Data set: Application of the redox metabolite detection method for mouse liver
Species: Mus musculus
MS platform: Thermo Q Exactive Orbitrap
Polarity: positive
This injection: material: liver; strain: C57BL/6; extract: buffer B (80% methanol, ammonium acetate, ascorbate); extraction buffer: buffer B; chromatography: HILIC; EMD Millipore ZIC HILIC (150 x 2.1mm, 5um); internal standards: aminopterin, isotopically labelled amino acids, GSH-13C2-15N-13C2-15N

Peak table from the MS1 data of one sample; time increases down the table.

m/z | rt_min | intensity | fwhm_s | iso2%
239.064 | 4.58 | 3.4e4 | 17 | -
242.284 | 4.58 | 3.2e4 | 27 | -
199.071 | 4.60 | 8.9e4 | 24 | -
346.222 | 4.60 | 6.4e4 | 27 | -
297.181 | 4.60 | 4.8e4 | 29 | -
337.144 | 4.60 | 3.6e4 | 29 | -
253.180 | 4.60 | 3.6e4 | 11 | -
246.145 | 4.60 | 2.5e4 | 17 | -
217.082 | 4.63 | 2.9e5 | 21 | -
206.048 | 4.63 | 1.5e5 | 23 | -
192.087 | 4.63 | 5.2e4 | 21 | -
252.123 | 4.63 | 3.4e4 | 9 | -
169.122 | 4.63 | 3.2e4 | 57 | -
142.086 | 4.63 | 2.9e4 | 9 | -
439.382 | 4.63 | 2.7e4 | 11 | -
419.111 | 4.65 | 3.7e4 | 17 | -
438.092 | 4.68 | 1.2e5 | 24 | -
252.159 | 4.68 | 3.4e4 | 71 | -
107.070 | 4.68 | 3.1e4 | 14 | -
166.078 | 4.70 | 5.2e4 | 21 | -
427.139 | 4.73 | 1.1e5 | 26 | -
85.028 | 4.73 | 4.2e4 | 20 | -
159.065 | 4.73 | 4.0e4 | 15 | -
277.237 | 4.73 | 3.5e4 | 24 | -
853.801 | 4.73 | 2.5e4 | 9 | -
188.038 | 4.75 | 1.8e5 | 20 | -
166.073 | 4.75 | 1.5e5 | 20 | -
255.145 | 4.75 | 8.4e4 | 29 | -
136.048 | 4.75 | 6.9e4 | 17 | -
95.060 | 4.75 | 4.8e4 | 17 | -
250.043 | 4.75 | 4.8e4 | 35 | -
440.089 | 4.75 | 4.4e4 | 23 | -
275.075 | 4.75 | 4.4e4 | 14 | -
180.032 | 4.75 | 4.0e4 | 12 | -
227.125 | 4.75 | 3.9e4 | 9 | -
138.055 | 4.75 | 3.8e4 | 56 | -
179.064 | 4.75 | 3.5e4 | 87 | -
362.211 | 4.75 | 3.5e4 | 69 | -
404.236 | 4.75 | 3.3e4 | 101 | -
74.060 | 4.75 | 2.8e4 | 21 | -
212.165 | 4.75 | 2.5e4 | 17 | -
344.206 | 4.78 | 1.2e5 | 26 | -
218.128 | 4.78 | 7.6e4 | 21 | -
218.130 | 4.78 | 6.7e4 | 18 | -
173.119 | 4.78 | 5.0e4 | 146 | -
120.085 | 4.78 | 4.7e4 | 11 | -
219.135 | 4.78 | 4.3e4 | 15 | -
334.338 | 4.78 | 3.8e4 | 59 | -
229.235 | 4.78 | 3.5e4 | 63 | -
242.076 | 4.78 | 3.0e4 | 15 | -
208.191 | 4.78 | 3.0e4 | 18 | -
177.055 | 4.78 | 2.8e4 | 20 | -
144.102 | 4.78 | 2.8e4 | 14 | -
146.118 | 4.80 | 9.0e4 | 21 | -
242.223 | 4.80 | 7.2e4 | 66 | -
129.066 | 4.80 | 5.3e4 | 17 | -
122.087 | 4.80 | 4.5e4 | 12 | -
169.134 | 4.80 | 3.7e4 | 89 | -
248.064 | 4.80 | 3.7e4 | 14 | -
285.200 | 4.80 | 3.4e4 | 59 | -
768.552 | 4.80 | 2.7e4 | 12 | -
821.741 | 4.80 | 2.6e4 | 11 | -
242.066 | 4.83 | 5.2e4 | 24 | -
166.097 | 4.83 | 4.7e4 | 11 | -
614.483 | 4.83 | 4.4e4 | 110 | -
226.159 | 4.83 | 3.4e4 | 23 | -
103.054 | 4.85 | 2.3e5 | 18 | -
131.049 | 4.85 | 1.4e5 | 17 | -
190.086 | 4.85 | 9.2e4 | 20 | -
305.014 | 4.85 | 7.0e4 | 24 | -
245.077 | 4.85 | 4.6e4 | 17 | -
371.032 | 4.85 | 4.6e4 | 18 | -
107.049 | 4.85 | 4.5e4 | 18 | -
261.121 | 4.85 | 4.2e4 | 30 | -
72.081 | 4.85 | 3.8e4 | 116 | -
186.149 | 4.85 | 3.5e4 | 86 | -
337.143 | 4.85 | 3.2e4 | 20 | -
198.112 | 4.85 | 3.1e4 | 11 | -
172.141 | 4.85 | 2.8e4 | 20 | -
241.154 | 4.88 | 9.8e4 | 29 | -
166.093 | 4.88 | 8.6e4 | 18 | -
175.111 | 4.88 | 7.7e4 | 17 | -
167.083 | 4.88 | 6.9e4 | 20 | -
99.055 | 4.88 | 3.4e4 | 60 | -
454.119 | 4.90 | 1.7e5 | 17 | -
113.035 | 4.90 | 1.5e5 | 21 | -
250.051 | 4.90 | 1.4e5 | 21 | -
166.079 | 4.90 | 1.3e5 | 20 | -
413.124 | 4.90 | 9.1e4 | 24 | -
298.114 | 4.90 | 8.0e4 | 24 | -
120.085 | 4.90 | 6.3e4 | 9 | -
226.024 | 4.90 | 6.2e4 | 18 | -
121.078 | 4.90 | 4.2e4 | 15 | -
195.088 | 4.90 | 3.5e4 | 32 | -
319.284 | 4.90 | 3.2e4 | 15 | -
318.191 | 4.90 | 3.1e4 | 18 | -
160.122 | 4.90 | 3.0e4 | 11 | -
149.060 | 4.93 | 1.6e5 | 24 | -
533.110 | 4.93 | 5.7e4 | 15 | -
91.054 | 4.93 | 4.8e4 | 33 | -
225.196 | 4.93 | 3.7e4 | 24 | -
144.081 | 4.93 | 3.2e4 | 14 | -
166.144 | 4.93 | 2.8e4 | 9 | -
75.093 | 4.93 | 2.4e4 | 11 | -
118.065 | 4.95 | 1.3e5 | 21 | -
267.058 | 4.95 | 1.1e5 | 15 | -
195.049 | 4.95 | 8.2e4 | 15 | -
223.069 | 4.95 | 6.6e4 | 23 | -
150.076 | 4.95 | 6.0e4 | 24 | -
476.101 | 4.95 | 5.5e4 | 18 | -
177.091 | 4.95 | 2.7e4 | 18 | -
395.005 | 4.95 | 2.6e4 | 18 | -
256.175 | 4.95 | 2.3e4 | 9 | -
289.040 | 4.98 | 2.4e5 | 26 | -
201.087 | 4.98 | 1.8e5 | 38 | -
344.088 | 4.98 | 1.6e5 | 20 | -
229.154 | 4.98 | 1.2e5 | 24 | -
173.067 | 4.98 | 1.1e5 | 20 | -
124.039 | 4.98 | 4.8e4 | 143 | -
251.047 | 4.98 | 4.3e4 | 131 | -
621.439 | 4.98 | 3.7e4 | 47 | -
139.098 | 4.98 | 3.5e4 | 14 | -
426.210 | 4.98 | 3.4e4 | 27 | -
143.040 | 4.98 | 3.1e4 | 12 | -
682.596 | 4.98 | 3.0e4 | 24 | -
158.111 | 5.00 | 6.2e4 | 18 | -
360.062 | 5.00 | 4.4e4 | 14 | -
410.186 | 5.00 | 3.2e4 | 21 | -
477.397 | 5.00 | 2.8e4 | 32 | -
302.124 | 5.03 | 5.6e4 | 12 | -
866.194 | 5.03 | 5.6e4 | 48 | -
360.201 | 5.03 | 4.1e4 | 27 | -
535.265 | 5.03 | 3.2e4 | 50 | -
432.387 | 5.03 | 2.5e4 | 9 | -
240.142 | 5.05 | 4.5e4 | 149 | -
139.112 | 5.05 | 4.0e4 | 68 | -
330.059 | 5.05 | 3.5e4 | 21 | -
130.086 | 5.08 | 1.5e5 | 42 | -
137.039 | 5.08 | 7.2e4 | 21 | -
311.022 | 5.08 | 6.8e4 | 32 | -
369.351 | 5.08 | 3.1e4 | 15 | -
865.802 | 5.08 | 3.0e4 | 12 | -
329.159 | 5.08 | 3.0e4 | 16 | -
242.284 | 5.08 | 2.8e4 | 18 | -
128.071 | 5.08 | 2.4e4 | 15 | -
322.106 | 5.10 | 2.9e5 | 23 | -
254.125 | 5.10 | 6.0e4 | 23 | -
253.180 | 5.10 | 3.2e4 | 59 | -
287.221 | 5.10 | 2.7e4 | 15 | -
429.132 | 5.13 | 7.5e4 | 21 | -
205.118 | 5.13 | 4.9e4 | 35 | -
206.067 | 5.13 | 3.7e4 | 50 | -
220.182 | 5.13 | 3.6e4 | 108 | -
496.421 | 5.13 | 3.1e4 | 14 | -
130.123 | 5.15 | 1.0e5 | 18 | -
183.101 | 5.15 | 4.0e4 | 59 | -
231.097 | 5.15 | 3.7e4 | 17 | -
352.305 | 5.15 | 3.5e4 | 11 | -
378.357 | 5.15 | 3.1e4 | 35 | -
194.175 | 5.18 | 3.6e4 | 36 | -
616.477 | 5.18 | 2.7e4 | 12 | -
703.573 | 5.18 | 2.5e4 | 12 | -
144.927 | 5.20 | 1.0e5 | 50 | -
201.052 | 5.20 | 4.1e4 | 13 | -
600.468 | 5.20 | 3.0e4 | 16 | -
473.102 | 5.20 | 2.6e4 | 18 | -
197.154 | 5.20 | 2.5e4 | 13 | -
245.998 | 5.23 | 6.6e4 | 24 | -
119.035 | 5.23 | 5.6e4 | 16 | -
234.918 | 5.23 | 4.0e4 | 19 | -
236.022 | 5.23 | 3.9e4 | 13 | -
202.992 | 5.23 | 3.3e4 | 10 | -
139.075 | 5.23 | 2.9e4 | 23 | -
260.185 | 5.23 | 2.9e4 | 30 | -
103.956 | 5.23 | 2.8e4 | 30 | -
338.341 | 5.23 | 2.8e4 | 20 | -
109.101 | 5.23 | 2.8e4 | 13 | -
226.097 | 5.23 | 2.6e4 | 39 | -
332.005 | 5.23 | 2.6e4 | 12 | -
181.010 | 5.25 | 6.9e4 | 20 | -
169.134 | 5.25 | 3.8e4 | 44 | -
208.191 | 5.25 | 3.0e4 | 39 | -
125.096 | 5.25 | 2.9e4 | 44 | -
238.180 | 5.25 | 2.8e4 | 21 | -
155.118 | 5.25 | 2.6e4 | 41 | -
137.051 | 5.28 | 1.6e5 | 13 | -
137.053 | 5.28 | 6.6e4 | 17 | -
148.060 | 5.28 | 4.5e4 | 41 | -
240.109 | 5.28 | 4.4e4 | 16 | -
684.201 | 5.28 | 3.9e4 | 110 | -
176.005 | 5.28 | 3.6e4 | 18 | -
164.067 | 5.28 | 3.4e4 | 41 | -
246.145 | 5.28 | 3.3e4 | 24 | -
154.086 | 5.28 | 2.8e4 | 27 | -
529.152 | 5.30 | 3.4e4 | 15 | -
152.071 | 5.30 | 2.8e4 | 12 | -
411.179 | 5.30 | 2.8e4 | 18 | -
244.111 | 5.33 | 1.0e5 | 21 | -
112.051 | 5.33 | 7.3e4 | 17 | -
177.000 | 5.33 | 4.7e4 | 23 | -
